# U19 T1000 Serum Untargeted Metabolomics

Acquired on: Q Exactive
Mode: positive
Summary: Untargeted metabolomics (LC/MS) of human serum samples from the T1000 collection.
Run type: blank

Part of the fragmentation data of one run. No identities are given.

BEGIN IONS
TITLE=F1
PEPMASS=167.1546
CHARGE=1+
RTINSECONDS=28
84.960 999
102.970 144
120.981 32
125.987 44
128.020 35
143.997 47
167.155 113
END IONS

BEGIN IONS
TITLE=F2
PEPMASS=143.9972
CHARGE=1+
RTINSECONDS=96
72.081 38
84.960 999
100.112 180
102.970 148
114.115 147
120.981 38
121.967 36
END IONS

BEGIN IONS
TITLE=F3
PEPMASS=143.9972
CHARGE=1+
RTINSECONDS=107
72.081 38
84.960 999
100.112 208
102.970 147
114.115 180
120.981 46
121.966 45
END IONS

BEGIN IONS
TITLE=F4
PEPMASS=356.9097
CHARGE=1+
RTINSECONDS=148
58.971 43
80.948 73
88.943 51
90.977 999
140.006 55
156.001 53
191.052 51
220.935 578
288.923 173
314.693 55
343.076 69
END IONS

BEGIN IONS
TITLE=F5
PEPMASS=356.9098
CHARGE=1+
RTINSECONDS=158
55.948 52
80.948 60
90.977 999
107.010 58
117.892 63
177.875 57
220.935 786
288.922 446
END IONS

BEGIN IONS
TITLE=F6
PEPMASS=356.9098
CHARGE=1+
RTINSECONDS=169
58.066 44
74.097 42
80.948 54
90.977 999
102.927 51
125.091 41
139.045 55
146.109 49
220.935 639
236.159 51
249.071 47
284.755 50
288.922 276
338.361 59
END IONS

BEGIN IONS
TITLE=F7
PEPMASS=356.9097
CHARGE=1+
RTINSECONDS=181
58.066 30
77.983 33
85.104 32
90.977 999
207.793 33
220.935 495
232.008 34
288.922 185
310.969 36
354.028 41
END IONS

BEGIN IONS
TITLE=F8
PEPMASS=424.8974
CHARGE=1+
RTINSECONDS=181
61.089 46
90.977 999
220.935 624
275.009 49
288.922 402
END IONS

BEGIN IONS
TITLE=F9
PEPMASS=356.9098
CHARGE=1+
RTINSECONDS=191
75.877 36
90.977 999
117.070 44
119.135 40
126.006 39
191.917 54
220.935 545
273.716 51
282.801 41
288.923 302
END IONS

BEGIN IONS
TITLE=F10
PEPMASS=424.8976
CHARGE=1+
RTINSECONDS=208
82.071 45
90.977 999
93.991 42
109.053 47
138.867 47
149.073 59
158.965 68
200.157 60
217.275 55
220.935 724
230.177 49
288.921 253
338.419 57
END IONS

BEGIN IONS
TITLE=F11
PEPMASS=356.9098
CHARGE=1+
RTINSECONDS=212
80.948 37
90.977 999
139.864 32
220.935 744
221.939 43
224.107 32
288.923 197
END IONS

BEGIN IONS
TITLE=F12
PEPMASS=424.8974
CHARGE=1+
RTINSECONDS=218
90.977 999
91.891 51
127.064 45
200.978 44
220.935 553
250.095 41
288.922 207
406.799 51
END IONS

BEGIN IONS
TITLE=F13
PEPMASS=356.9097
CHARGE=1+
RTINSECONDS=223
74.097 33
90.977 999
117.070 31
217.945 36
220.935 731
221.938 46
288.922 305
END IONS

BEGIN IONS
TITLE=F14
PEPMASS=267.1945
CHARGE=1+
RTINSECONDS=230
58.066 97
76.020 51
80.948 115
85.068 56
90.977 122
114.998 60
150.928 59
158.964 75
183.092 93
188.903 63
198.929 69
267.194 999
END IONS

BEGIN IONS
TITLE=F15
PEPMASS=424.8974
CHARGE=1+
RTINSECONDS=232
54.075 34
90.977 999
220.935 681
288.922 332
289.692 48
402.017 44
END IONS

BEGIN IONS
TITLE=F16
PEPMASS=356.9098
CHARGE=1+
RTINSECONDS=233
90.977 999
112.970 34
220.935 643
221.938 38
249.106 31
281.160 35
288.922 317
310.107 33
348.354 32
END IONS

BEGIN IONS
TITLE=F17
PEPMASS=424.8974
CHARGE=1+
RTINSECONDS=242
90.977 999
101.060 55
105.070 31
178.961 33
220.935 517
274.027 35
288.922 300
397.038 32
END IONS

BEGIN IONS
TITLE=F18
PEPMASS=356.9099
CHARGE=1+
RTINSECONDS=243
80.948 35
90.977 999
220.935 579
288.923 165
END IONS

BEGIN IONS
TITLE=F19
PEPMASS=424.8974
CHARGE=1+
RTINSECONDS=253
80.948 40
90.977 999
99.088 36
101.060 56
169.990 38
183.877 45
196.172 35
220.935 640
221.006 33
288.922 309
343.691 43
END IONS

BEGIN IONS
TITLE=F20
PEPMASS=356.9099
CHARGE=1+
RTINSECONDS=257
80.948 42
90.977 999
114.894 31
220.935 613
221.937 31
288.922 274
END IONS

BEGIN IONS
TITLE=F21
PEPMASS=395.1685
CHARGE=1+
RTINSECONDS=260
70.926 58
89.060 103
195.123 108
258.913 70
261.188 73
266.036 67
271.963 66
395.168 999
END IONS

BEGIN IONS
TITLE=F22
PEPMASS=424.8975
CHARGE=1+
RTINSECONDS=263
90.977 999
158.825 34
220.935 593
221.938 44
235.092 34
288.922 299
308.365 31
341.198 33
END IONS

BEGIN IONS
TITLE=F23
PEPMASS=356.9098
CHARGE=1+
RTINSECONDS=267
90.977 999
220.935 555
288.922 181
END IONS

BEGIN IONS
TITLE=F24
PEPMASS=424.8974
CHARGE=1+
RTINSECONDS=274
90.977 999
91.892 48
220.935 662
288.922 342
END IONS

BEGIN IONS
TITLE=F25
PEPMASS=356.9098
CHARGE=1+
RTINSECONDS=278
90.977 999
98.011 34
166.849 31
220.935 704
288.922 340
340.233 30
END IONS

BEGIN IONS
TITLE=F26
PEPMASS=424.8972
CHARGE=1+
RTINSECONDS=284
61.906 30
80.948 43
90.977 999
97.975 38
158.965 44
179.069 39
220.935 671
288.922 331
383.244 44
400.193 41
415.678 43
END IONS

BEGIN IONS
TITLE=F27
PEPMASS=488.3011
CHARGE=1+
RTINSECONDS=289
74.097 999
80.948 83
90.977 153
91.892 79
129.102 49
132.924 48
137.924 49
158.964 105
159.095 53
193.897 52
197.039 45
216.923 140
222.068 43
226.951 71
239.806 51
321.106 56
331.964 52
355.245 56
END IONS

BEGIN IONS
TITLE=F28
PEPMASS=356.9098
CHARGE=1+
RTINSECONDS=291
90.977 999
220.935 586
288.922 245
END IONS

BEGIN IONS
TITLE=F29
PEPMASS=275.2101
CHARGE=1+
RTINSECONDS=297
57.050 244
80.948 414
90.977 898
106.086 303
111.133 317
125.934 321
157.050 401
258.180 331
275.210 999
END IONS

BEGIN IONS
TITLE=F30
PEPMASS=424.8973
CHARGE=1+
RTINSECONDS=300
80.948 44
89.060 36
90.977 999
187.915 34
195.123 40
201.213 31
220.935 644
280.979 30
288.922 356
292.733 31
325.002 33
365.124 33
END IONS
